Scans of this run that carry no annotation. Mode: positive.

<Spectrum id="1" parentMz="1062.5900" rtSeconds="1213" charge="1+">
<mz_values>593.576 777.490 877.503 879.683 1026.758 1027.880 1031.342 1033.579 1044.571 1045.661</mz_values>
<intensity_values>14 19 20 10 15 13 13 12 21 100</intensity_values>
</Spectrum>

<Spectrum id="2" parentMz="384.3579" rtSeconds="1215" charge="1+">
<mz_values>227.106 255.139 324.304 328.303 338.263 339.348 348.308 349.306 366.310 367.270</mz_values>
<intensity_values>46 46 7 6 8 8 25 7 100 88</intensity_values>
</Spectrum>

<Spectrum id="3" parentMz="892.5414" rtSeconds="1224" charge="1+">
<mz_values>229.056 271.096 283.257 309.309 385.225 457.319 571.424 679.488 843.581 875.641</mz_values>
<intensity_values>26 98 16 12 23 13 13 100 26 18</intensity_values>
</Spectrum>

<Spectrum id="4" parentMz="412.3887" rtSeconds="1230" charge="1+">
<mz_values>269.161 290.282 348.368 349.334 352.264 367.328 376.411 377.328 394.348 395.320</mz_values>
<intensity_values>39 8 70 36 16 9 8 11 57 100</intensity_values>
</Spectrum>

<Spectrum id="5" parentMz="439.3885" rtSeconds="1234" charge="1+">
<mz_values>317.246 351.289 365.192 379.372 381.366 383.260 395.427 403.462 421.332 422.309</mz_values>
<intensity_values>8 17 14 11 13 28 8 10 100 38</intensity_values>
</Spectrum>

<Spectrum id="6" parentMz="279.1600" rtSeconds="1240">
<mz_values>149.048 205.080 261.262</mz_values>
<intensity_values>16 100 15</intensity_values>
</Spectrum>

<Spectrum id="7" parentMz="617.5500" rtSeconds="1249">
<mz_values>365.382 461.540 462.492 477.448 478.465 503.481 504.481 505.462 599.493 600.480</mz_values>
<intensity_values>4 5 4 22 32 11 66 100 7 4</intensity_values>
</Spectrum>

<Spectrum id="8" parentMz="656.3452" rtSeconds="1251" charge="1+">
<mz_values>269.256 457.365 581.439 593.504 598.579 600.352 611.561 621.616 638.510 639.519</mz_values>
<intensity_values>9 6 5 4 6 12 7 5 24 100</intensity_values>
</Spectrum>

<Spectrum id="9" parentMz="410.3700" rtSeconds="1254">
<mz_values>279.240 280.227 350.385 351.292 352.337 364.406 374.422 391.353 392.352 393.402</mz_values>
<intensity_values>7 10 7 8 100 7 8 25 69 28</intensity_values>
</Spectrum>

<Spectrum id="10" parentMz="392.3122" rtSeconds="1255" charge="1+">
<mz_values>220.195 221.222 222.204 250.250 261.251 262.236 262.943 347.388 374.376 375.300</mz_values>
<intensity_values>9 17 7 36 7 81 7 8 100 13</intensity_values>
</Spectrum>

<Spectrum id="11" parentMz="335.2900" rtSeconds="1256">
<mz_values>95.127 109.094 123.074 179.100 251.205 289.266 299.277 307.293 317.267 318.250</mz_values>
<intensity_values>10 9 12 11 9 9 20 8 100 9</intensity_values>
</Spectrum>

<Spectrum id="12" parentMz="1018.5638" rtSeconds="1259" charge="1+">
<mz_values>493.387 549.419 777.595 833.610 864.862 917.796 938.129 972.860 974.707 1001.546</mz_values>
<intensity_values>33 28 63 63 20 15 19 14 15 100</intensity_values>
</Spectrum>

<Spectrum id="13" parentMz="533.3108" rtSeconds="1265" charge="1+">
<mz_values>100.075 116.107 123.116 136.052 142.122 210.184 218.130 439.316 470.334 497.356</mz_values>
<intensity_values>3 100 17 13 3 11 4 4 9 4</intensity_values>
</Spectrum>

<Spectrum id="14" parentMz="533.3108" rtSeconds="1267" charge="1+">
<mz_values>324.381 473.424 475.487 477.388 497.448 498.374 501.515 515.479 516.406 524.922</mz_values>
<intensity_values>9 7 8 3 100 3 4 25 11 6</intensity_values>
</Spectrum>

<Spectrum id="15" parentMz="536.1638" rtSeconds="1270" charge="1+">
<mz_values>149.045 167.055 221.084 223.063 281.050 299.061 341.017 344.975 359.028 415.036</mz_values>
<intensity_values>53 13 11 11 67 100 10 19 15 44</intensity_values>
</Spectrum>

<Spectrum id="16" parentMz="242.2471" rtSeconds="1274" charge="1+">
<mz_values>168.121 182.194 183.176 184.094 189.123 196.248 200.211 207.251 224.227 225.181</mz_values>
<intensity_values>11 18 22 10 28 38 36 47 100 87</intensity_values>
</Spectrum>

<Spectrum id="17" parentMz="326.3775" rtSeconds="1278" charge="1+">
<mz_values>298.310 326.377</mz_values>
<intensity_values>41 100</intensity_values>
</Spectrum>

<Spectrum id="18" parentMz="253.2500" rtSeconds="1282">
<mz_values>81.089 97.094 109.143 111.150 123.094 195.079 197.223 207.179 217.169 235.200</mz_values>
<intensity_values>8 11 13 9 12 9 17 12 16 100</intensity_values>
</Spectrum>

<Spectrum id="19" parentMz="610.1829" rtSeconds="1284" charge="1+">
<mz_values>149.044 221.084 239.094 281.050 285.009 299.061 355.069 400.983 415.035 418.994</mz_values>
<intensity_values>16 25 14 12 27 19 100 10 9 7</intensity_values>
</Spectrum>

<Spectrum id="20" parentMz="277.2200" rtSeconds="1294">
<mz_values>111.136 135.046 149.103 151.092 161.095 163.149 165.080 175.104 203.135 259.211</mz_values>
<intensity_values>28 42 29 34 32 24 37 47 54 100</intensity_values>
</Spectrum>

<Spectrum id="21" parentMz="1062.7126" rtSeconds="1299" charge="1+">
<mz_values>283.266 415.336 763.538 807.742 1001.791 1045.219 1045.848</mz_values>
<intensity_values>50 3 5 2 3 12 100</intensity_values>
</Spectrum>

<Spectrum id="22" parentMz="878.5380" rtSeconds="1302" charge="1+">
<mz_values>133.086 184.074 196.001 297.279 309.275 328.060 408.755 525.328 791.437 792.250</mz_values>
<intensity_values>98 100 32 43 46 30 31 31 33 31</intensity_values>
</Spectrum>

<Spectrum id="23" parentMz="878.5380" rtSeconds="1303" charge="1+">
<mz_values>679.532 791.553 792.701 793.579 820.023 846.539 847.698 860.369 861.676 878.526</mz_values>
<intensity_values>9 32 9 10 16 10 16 30 100 90</intensity_values>
</Spectrum>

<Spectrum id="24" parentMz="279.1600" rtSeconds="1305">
<mz_values>149.038 205.008 205.779 233.197 243.248 261.217</mz_values>
<intensity_values>16 100 3 2 3 17</intensity_values>
</Spectrum>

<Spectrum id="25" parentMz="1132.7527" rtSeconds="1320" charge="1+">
<mz_values>99.044 133.085 171.137 199.169 227.200 309.278</mz_values>
<intensity_values>4 9 14 9 11 100</intensity_values>
</Spectrum>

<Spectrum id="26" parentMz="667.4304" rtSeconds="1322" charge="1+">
<mz_values>311.313 537.396 591.549 607.398 609.573 618.372 622.197 632.520 649.359 650.448</mz_values>
<intensity_values>11 18 15 29 92 14 11 22 100 38</intensity_values>
</Spectrum>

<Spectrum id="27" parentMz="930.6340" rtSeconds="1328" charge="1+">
<mz_values>283.230 283.845 415.346 631.503 825.591 869.677 913.044 913.682 914.351</mz_values>
<intensity_values>49 3 2 4 2 2 11 100 3</intensity_values>
</Spectrum>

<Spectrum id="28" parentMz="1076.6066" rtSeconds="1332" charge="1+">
<mz_values>283.204 309.308 791.484 875.797 877.755 991.754 1040.961 1044.615 1058.731 1059.661</mz_values>
<intensity_values>65 10 20 9 26 11 11 11 48 100</intensity_values>
</Spectrum>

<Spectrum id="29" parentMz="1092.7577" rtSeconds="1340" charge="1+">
<mz_values>309.257 335.320 353.302 397.385 441.347 485.424 573.499 767.678 1031.811 1075.776</mz_values>
<intensity_values>61 6 10 3 7 4 3 5 3 100</intensity_values>
</Spectrum>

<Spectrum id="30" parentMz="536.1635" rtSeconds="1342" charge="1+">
<mz_values>104.107 149.044 167.055 184.073 221.084 281.050 299.061 344.975 359.027 415.035</mz_values>
<intensity_values>24 60 15 54 12 68 100 25 14 37</intensity_values>
</Spectrum>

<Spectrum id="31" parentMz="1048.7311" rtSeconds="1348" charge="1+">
<mz_values>309.251 335.249 353.230 397.291 441.334 485.414 529.373 723.499 987.740 1031.710</mz_values>
<intensity_values>60 5 9 3 6 3 2 4 2 100</intensity_values>
</Spectrum>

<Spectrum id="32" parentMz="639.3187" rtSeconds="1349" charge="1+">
<mz_values>369.240 433.220 527.270 583.330 611.399 612.000 621.398</mz_values>
<intensity_values>12 4 2 27 100 4 6</intensity_values>
</Spectrum>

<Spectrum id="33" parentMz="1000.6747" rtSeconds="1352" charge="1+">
<mz_values>309.243 309.864 353.302 441.416 569.368 675.458 939.707 983.160 983.772 984.467</mz_values>
<intensity_values>52 3 3 3 2 2 3 11 100 4</intensity_values>
</Spectrum>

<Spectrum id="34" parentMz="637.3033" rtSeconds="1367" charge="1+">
<mz_values>337.023 393.085 469.117 525.180 581.241 637.304</mz_values>
<intensity_values>7 16 4 39 100 14</intensity_values>
</Spectrum>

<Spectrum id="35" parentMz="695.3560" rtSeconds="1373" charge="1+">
<mz_values>184.140 309.302 635.501 639.538 650.490 663.277 677.636 678.672 686.161 687.154</mz_values>
<intensity_values>15 15 27 26 15 18 100 38 33 43</intensity_values>
</Spectrum>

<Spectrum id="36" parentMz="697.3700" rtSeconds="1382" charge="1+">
<mz_values>184.073 292.201 376.254 393.084 469.109 525.177 581.240 582.241 637.303 659.285</mz_values>
<intensity_values>4 5 7 10 3 23 100 6 29 15</intensity_values>
</Spectrum>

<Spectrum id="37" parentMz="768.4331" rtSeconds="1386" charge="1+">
<mz_values>283.343 627.674 637.359 692.571 705.562 710.585 733.661 738.664 750.449 751.545</mz_values>
<intensity_values>12 38 17 17 13 18 30 19 58 100</intensity_values>
</Spectrum>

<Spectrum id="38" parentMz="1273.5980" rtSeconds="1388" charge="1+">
<mz_values>469.127 525.254 581.229 637.370 638.196</mz_values>
<intensity_values>3 15 42 100 3</intensity_values>
</Spectrum>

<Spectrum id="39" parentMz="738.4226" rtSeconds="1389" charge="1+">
<mz_values>283.177 284.253 307.281 637.335 664.266 682.267 697.410 720.403 721.620 729.678</mz_values>
<intensity_values>88 62 13 55 20 21 14 100 58 12</intensity_values>
</Spectrum>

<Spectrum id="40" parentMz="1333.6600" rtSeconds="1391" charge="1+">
<mz_values>680.362 697.355 737.643 991.844 1149.745 1176.397 1187.487 1246.626 1276.494 1315.884</mz_values>
<intensity_values>59 100 51 69 51 48 44 52 43 65</intensity_values>
</Spectrum>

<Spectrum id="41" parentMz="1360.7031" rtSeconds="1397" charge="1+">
<mz_values>309.331 579.472 828.710 1035.656 1042.613 1159.406 1174.011 1238.983 1289.998 1324.098</mz_values>
<intensity_values>19 20 13 21 100 15 17 17 11 14</intensity_values>
</Spectrum>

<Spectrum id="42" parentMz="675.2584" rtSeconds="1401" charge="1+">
<mz_values>184.006 563.331 615.530 616.638 639.567 643.432 656.722 657.531 658.571 666.160</mz_values>
<intensity_values>97 19 21 18 15 15 39 100 49 31</intensity_values>
</Spectrum>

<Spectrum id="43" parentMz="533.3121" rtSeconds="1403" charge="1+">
<mz_values>309.297 377.333 378.317 420.400 421.341 497.370 514.597 515.443 516.407 524.709</mz_values>
<intensity_values>14 31 15 100 25 13 16 67 22 60</intensity_values>
</Spectrum>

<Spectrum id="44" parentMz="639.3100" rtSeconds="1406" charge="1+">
<mz_values>337.022 393.086 394.089 395.090 471.124 526.183 527.186 582.245 583.248 639.311</mz_values>
<intensity_values>3 3 7 6 3 14 31 22 100 17</intensity_values>
</Spectrum>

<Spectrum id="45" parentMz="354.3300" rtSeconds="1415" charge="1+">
<mz_values>109.088 111.100 123.107 151.140 193.191 318.388 319.345 326.347 336.368 337.332</mz_values>
<intensity_values>8 6 7 8 7 10 33 36 21 100</intensity_values>
</Spectrum>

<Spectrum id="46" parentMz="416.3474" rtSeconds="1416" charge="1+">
<mz_values>283.233 297.299 315.389 353.433 356.297 371.342 381.345 397.436 398.366 399.259</mz_values>
<intensity_values>11 69 11 12 8 9 19 8 64 100</intensity_values>
</Spectrum>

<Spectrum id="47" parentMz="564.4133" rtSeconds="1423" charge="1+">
<mz_values>424.331 480.415 481.474 508.393 546.465 547.362</mz_values>
<intensity_values>2 100 3 41 5 2</intensity_values>
</Spectrum>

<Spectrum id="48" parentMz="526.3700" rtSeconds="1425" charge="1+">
<mz_values>104.107 105.110 184.073 185.076 186.077 239.046 240.049 469.116 470.120 526.375</mz_values>
<intensity_values>44 15 97 39 24 20 15 19 100 23</intensity_values>
</Spectrum>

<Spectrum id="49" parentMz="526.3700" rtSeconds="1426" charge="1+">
<mz_values>184.046 185.043 186.029 469.116 470.192 506.444 507.482 508.430 509.367 526.363</mz_values>
<intensity_values>17 8 4 2 11 4 27 100 6 5</intensity_values>
</Spectrum>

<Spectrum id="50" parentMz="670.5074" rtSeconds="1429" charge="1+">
<mz_values>283.242 415.304 614.344 652.338 653.525 654.213</mz_values>
<intensity_values>41 3 13 3 100 3</intensity_values>
</Spectrum>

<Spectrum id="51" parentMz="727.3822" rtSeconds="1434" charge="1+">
<mz_values>628.661 629.673 667.497 668.746 669.407 670.220 708.628 709.606 710.648 715.946</mz_values>
<intensity_values>8 7 15 10 100 5 8 26 13 4</intensity_values>
</Spectrum>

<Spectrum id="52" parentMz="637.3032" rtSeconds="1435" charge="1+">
<mz_values>337.023 393.085 469.116 525.179 581.241 637.303</mz_values>
<intensity_values>7 16 5 41 100 14</intensity_values>
</Spectrum>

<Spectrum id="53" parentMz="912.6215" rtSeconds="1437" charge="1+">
<mz_values>227.189 309.278 359.300 431.259 475.454 487.315 531.460 538.200 894.735 895.686</mz_values>
<intensity_values>100 27 3 4 3 3 4 10 9 87</intensity_values>
</Spectrum>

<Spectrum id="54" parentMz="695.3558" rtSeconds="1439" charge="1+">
<mz_values>311.361 634.007 635.390 637.516 649.464 676.662 677.616 678.671 686.379 687.124</mz_values>
<intensity_values>71 25 62 36 24 38 92 81 26 100</intensity_values>
</Spectrum>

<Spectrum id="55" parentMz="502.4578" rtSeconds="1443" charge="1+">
<mz_values>140.066 251.210 363.339 389.400 390.383 391.320 484.447 485.391</mz_values>
<intensity_values>6 3 42 8 100 3 3 8</intensity_values>
</Spectrum>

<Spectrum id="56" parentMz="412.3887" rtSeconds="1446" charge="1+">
<mz_values>231.192 269.273 273.200 287.211 355.383 357.255 367.289 394.485 395.363 396.419</mz_values>
<intensity_values>14 12 11 15 16 43 51 23 100 24</intensity_values>
</Spectrum>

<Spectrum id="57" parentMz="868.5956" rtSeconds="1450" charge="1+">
<mz_values>99.044 111.044 133.085 155.070 171.137 199.169 227.200 309.278</mz_values>
<intensity_values>3 4 3 3 99 23 100 25</intensity_values>
</Spectrum>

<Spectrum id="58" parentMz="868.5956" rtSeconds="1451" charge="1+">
<mz_values>199.136 227.180 309.265 359.306 431.302 487.413 531.457 683.705 850.732 851.647</mz_values>
<intensity_values>10 92 27 3 3 6 3 3 12 100</intensity_values>
</Spectrum>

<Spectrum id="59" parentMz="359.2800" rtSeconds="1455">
<mz_values>134.948 247.193 268.319 299.256 303.277 313.307 323.339 340.402 341.301 342.284</mz_values>
<intensity_values>18 25 32 14 16 13 10 22 100 25</intensity_values>
</Spectrum>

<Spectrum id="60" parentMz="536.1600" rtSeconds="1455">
<mz_values>149.044 167.055 221.084 223.063 281.050 299.061 344.975 359.027 415.035 503.106</mz_values>
<intensity_values>44 11 11 10 68 100 13 15 58 9</intensity_values>
</Spectrum>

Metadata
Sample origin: Homo sapiens
Mass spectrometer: LTQ Orbitrap Velos
Material: primary lung fibroblasts
Method: lipidomics LC-MS/MS, HSST3 column, positive mode
Treatment: mock infection (control)
Time: 0 h
Study: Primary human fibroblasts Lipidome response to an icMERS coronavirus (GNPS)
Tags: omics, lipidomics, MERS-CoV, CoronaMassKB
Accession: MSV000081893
